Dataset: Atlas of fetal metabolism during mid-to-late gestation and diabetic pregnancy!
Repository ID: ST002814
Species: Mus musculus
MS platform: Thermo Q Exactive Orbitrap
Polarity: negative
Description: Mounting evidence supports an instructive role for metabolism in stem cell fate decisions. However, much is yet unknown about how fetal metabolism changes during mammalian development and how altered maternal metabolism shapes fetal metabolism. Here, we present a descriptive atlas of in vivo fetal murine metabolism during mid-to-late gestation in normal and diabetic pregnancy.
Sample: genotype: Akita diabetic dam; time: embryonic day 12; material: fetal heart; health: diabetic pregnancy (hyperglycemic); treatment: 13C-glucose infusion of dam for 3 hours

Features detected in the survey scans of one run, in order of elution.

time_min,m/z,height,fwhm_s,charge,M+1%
10.81,609.0839,1.3e4,14,-,-
10.81,252.9444,1.3e4,31,-,-
10.81,125.0227,1.2e4,298,-,-
10.81,72.0076,8.9e3,21,-,-
10.86,184.9514,3.7e4,157,-,-
10.86,148.9897,2.2e4,31,-,-
10.86,182.9417,2.0e4,28,-,-
10.86,280.8719,1.7e4,96,-,-
10.86,209.0889,1.7e4,113,-,-
10.86,163.0135,1.5e4,21,-,-
10.86,207.0030,1.4e4,24,-,-
10.86,328.0568,1.3e4,106,-,-
10.86,504.9423,1.3e4,21,-,-
10.86,166.0762,1.2e4,432,-,-
10.86,280.8809,1.1e4,89,-,-
10.86,166.0597,1.1e4,59,-,-
10.86,263.0403,9.8e3,45,-,-
10.86,288.8941,9.2e3,85,-,-
10.86,234.1568,8.7e3,119,-,-
10.93,209.0076,1.7e5,21,1,11
10.93,136.9604,5.0e4,109,-,-
10.93,307.9938,2.9e4,99,-,-
10.93,157.0126,2.7e4,21,-,-
10.93,190.9972,1.7e4,14,-,-
10.93,167.9425,1.6e4,102,-,-
10.93,176.0425,1.2e4,72,-,-
10.93,139.9972,1.0e4,14,-,-
10.93,122.9052,8.6e3,34,-,-
10.93,248.0787,8.5e3,69,-,-
10.98,224.9143,8.8e4,99,-,-
10.98,286.0119,4.6e4,102,-,-
10.98,152.9253,3.2e4,106,-,-
10.98,180.9506,2.8e4,119,-,-
10.98,162.9589,2.7e4,92,-,-
10.98,240.8886,2.1e4,99,-,-
10.98,347.9860,1.8e4,95,-,-
10.98,136.9479,1.8e4,99,-,-
10.98,253.0852,1.6e4,432,-,-
10.98,272.9206,1.4e4,109,-,-
10.98,172.9158,1.4e4,102,-,-
